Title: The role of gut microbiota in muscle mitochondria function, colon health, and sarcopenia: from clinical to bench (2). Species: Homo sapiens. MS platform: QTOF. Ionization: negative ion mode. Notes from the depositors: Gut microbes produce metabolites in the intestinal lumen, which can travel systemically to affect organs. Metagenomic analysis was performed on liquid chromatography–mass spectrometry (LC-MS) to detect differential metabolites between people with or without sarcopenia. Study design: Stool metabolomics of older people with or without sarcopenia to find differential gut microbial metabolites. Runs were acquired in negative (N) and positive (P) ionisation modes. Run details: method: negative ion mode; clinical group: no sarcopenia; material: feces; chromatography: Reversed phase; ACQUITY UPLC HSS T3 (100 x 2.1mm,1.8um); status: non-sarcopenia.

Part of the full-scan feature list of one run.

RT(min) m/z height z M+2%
0.68 201.026 4.4e4 - -
0.68 157.035 1.8e3 - -
0.69 283.028 1.5e4 - -
0.69 447.034 8.0e3 1 -
0.69 143.991 4.9e3 - -
0.69 61.989 2.0e3 - -
0.69 299.004 1.9e3 - -
0.69 285.027 1.8e3 - -
0.69 529.036 1.6e3 - -
0.69 145.098 1.5e3 - -
0.70 305.023 1.2e4 1 -
0.70 387.025 7.3e3 1 -
0.70 463.008 6.1e3 1 17
0.70 567.005 2.4e3 - -
0.70 469.028 2.3e3 - -
0.70 980.013 1.8e3 1 -
0.70 545.011 1.6e3 1 27
0.70 649.007 1.2e3 - -
0.71 141.017 1.4e5 1 1
0.71 59.015 1.5e4 1 -
0.71 223.020 8.3e3 1 -
0.71 402.999 7.6e3 1 9
0.71 156.991 7.3e3 - -
0.71 320.997 5.7e3 1 9
0.71 485.002 4.1e3 1 9
0.71 418.973 3.8e3 - -
0.71 282.949 2.7e3 - -
0.71 500.976 2.6e3 - -
0.71 582.979 2.1e3 - -
0.71 238.994 1.6e3 - -
0.71 336.971 1.6e3 - -
0.71 598.952 1.1e3 - -
0.71 664.981 1.1e3 - -
0.71 462.928 1.1e3 - -
0.72 96.961 5.3e4 - -
0.72 200.945 5.8e3 - -
0.72 298.922 3.4e3 - -
0.72 381.005 3.3e3 1 17
0.72 79.958 2.7e3 - -
0.72 216.919 2.5e3 - -
0.72 478.982 2.3e3 1 29
0.72 380.925 1.8e3 - -
0.72 98.957 1.7e3 - -
0.72 178.951 1.7e3 - -
0.72 314.895 1.5e3 - -
0.72 478.902 1.1e3 - -
0.72 116.973 9.2e3 - -
0.72 118.970 2.8e3 - -
0.73 343.037 3.6e3 1 -
0.73 119.947 1.3e3 - -
0.75 162.840 4.5e4 - -
0.75 92.929 2.5e4 - -
0.75 130.890 1.7e4 - -
0.75 128.892 1.5e4 - -
0.75 94.926 1.5e4 - -
0.75 132.887 6.9e3 - -
0.75 152.937 6.1e3 - -
0.75 78.959 5.7e3 - -
0.75 193.035 5.0e3 - -
0.75 132.031 4.1e3 - -
0.75 108.903 2.8e3 - -
0.75 96.922 2.4e3 - -
0.75 110.900 2.1e3 - -
0.75 110.985 1.1e3 - -
0.75 250.993 1.1e3 - -
0.76 146.046 1.0e4 1 -
0.76 377.085 7.6e3 1 25
0.76 215.033 6.4e3 - -
0.76 154.934 4.4e3 - -
0.76 102.056 2.7e3 - -
0.76 217.030 1.8e3 - -
0.76 176.981 6.4e3 1 42
0.76 192.958 1.7e3 - -
0.77 201.026 4.9e4 1 9
0.77 116.973 9.3e3 - -
0.77 365.031 5.5e3 1 16
0.77 118.969 3.3e3 - -
0.77 447.034 3.1e3 1 16
0.77 284.030 2.2e3 - -
0.77 157.035 1.5e3 - -
0.77 168.028 1.4e3 - -
0.77 132.947 1.1e3 - -
0.78 217.003 5.1e3 - -
0.78 463.008 4.3e3 1 -
0.78 381.005 2.9e3 - -
0.78 299.004 2.4e3 - -
0.78 202.067 2.2e3 - -
0.78 143.991 1.4e3 - -
0.78 285.027 1.2e3 - -
0.79 141.017 1.1e5 1 -
0.79 59.015 1.6e4 - -
0.79 156.991 8.6e3 - -
0.79 305.023 6.1e3 1 -
0.79 223.020 6.0e3 - -
0.79 402.999 5.5e3 - -
0.79 320.997 4.0e3 - -
0.79 418.973 3.2e3 - -
0.79 387.025 3.0e3 - -
0.79 500.976 2.6e3 - -
0.79 485.002 2.4e3 - -
0.79 478.982 2.3e3 - -
0.79 582.979 1.7e3 - -
0.79 238.994 1.6e3 - -
0.79 598.952 1.6e3 - -
0.79 516.950 1.5e3 - -
0.79 336.970 1.3e3 - -
0.79 434.947 1.3e3 - -
0.79 567.005 1.1e3 - -
0.80 196.059 1.2e3 - -
0.81 161.045 1.6e3 - -
0.81 120.064 5.4e3 1 -
0.81 89.025 4.4e3 - -
0.81 152.083 4.1e3 - -
0.81 114.056 4.1e3 - -
0.81 119.035 3.4e3 - -
0.81 101.025 2.8e3 - -
0.81 100.041 2.8e3 - -
0.81 110.073 2.0e3 - -
0.81 71.014 1.8e3 - -
0.81 113.025 1.5e3 - -
0.81 179.056 1.3e3 - -
0.81 118.051 1.2e3 - -
0.81 220.082 1.1e3 - -
0.82 146.046 6.7e3 1 -
0.82 172.062 3.1e3 - -
0.82 88.041 2.6e3 - -
0.82 193.072 1.5e3 - -
0.82 334.075 1.5e3 - -
0.82 160.062 1.5e3 - -
0.82 144.103 1.3e3 - -
0.83 116.072 1.1e4 - -
0.83 193.035 3.4e3 - -
0.83 377.085 3.0e3 1 32
0.83 132.030 1.8e3 - -
0.83 215.033 1.4e3 - -
0.83 73.030 1.1e3 - -
0.84 174.041 6.9e3 - -
0.84 256.059 5.4e3 1 25
0.84 128.036 3.2e3 - -
0.84 87.009 2.5e3 - -
0.84 175.025 2.2e3 - -
0.84 130.051 2.2e3 - -
0.84 128.072 2.0e3 - -
0.84 85.030 1.7e3 - -
0.84 356.146 1.6e3 - -
0.84 103.040 1.2e3 - -
0.84 147.030 1.1e3 - -
0.84 115.004 1.1e3 - -
0.85 184.073 3.4e3 - -
0.85 140.083 2.3e3 - -
0.85 359.075 2.0e3 - -
0.85 202.072 1.7e3 - -
0.85 191.055 1.1e3 - -
0.86 279.038 2.6e3 - -
0.86 197.068 2.3e3 - -
0.86 243.062 2.2e3 - -
0.86 125.874 1.1e3 - -
0.86 188.056 3.6e3 - -
0.86 111.020 2.5e3 - -
0.86 135.031 1.5e3 - -
0.88 201.025 7.0e3 1 11
0.88 343.037 3.0e3 - -
0.88 176.981 1.5e3 - -
0.88 344.038 1.2e3 - -
0.88 165.913 1.2e3 - -
0.89 217.003 6.3e3 1 -
0.89 346.011 1.7e3 - -
0.89 192.958 1.4e3 - -
0.89 219.978 1.1e3 - -
0.89 204.000 1.1e3 - -
0.91 146.966 2.5e3 - -
0.91 169.018 1.3e3 - -
0.91 61.989 1.2e3 - -
0.93 143.865 2.6e3 - -
0.94 221.851 2.7e3 - -
0.95 78.959 8.9e3 - -
0.95 219.853 3.0e3 - -
0.95 194.928 1.4e3 - -
0.96 160.842 5.8e3 - -
0.96 162.840 4.7e3 - -
0.96 197.808 3.9e3 - -
0.96 195.811 3.5e3 - -
0.96 199.805 2.0e3 - -
0.96 164.836 1.5e3 - -
0.96 141.868 4.1e3 - -
0.99 221.025 2.0e3 - -
0.99 179.014 2.0e3 - -
0.99 291.988 1.1e3 - -
1.00 151.026 6.8e3 - -
1.00 249.978 3.6e3 1 -
1.00 980.013 2.3e3 - -
1.00 141.017 1.1e3 - -
1.01 152.083 6.2e3 - -
1.01 110.072 2.8e3 - -
1.01 189.957 3.3e3 - -
1.09 141.868 4.3e3 - -
1.09 143.865 2.6e3 - -
1.10 160.842 1.0e4 - -
1.10 162.839 8.7e3 - -
1.10 219.852 3.7e3 - -
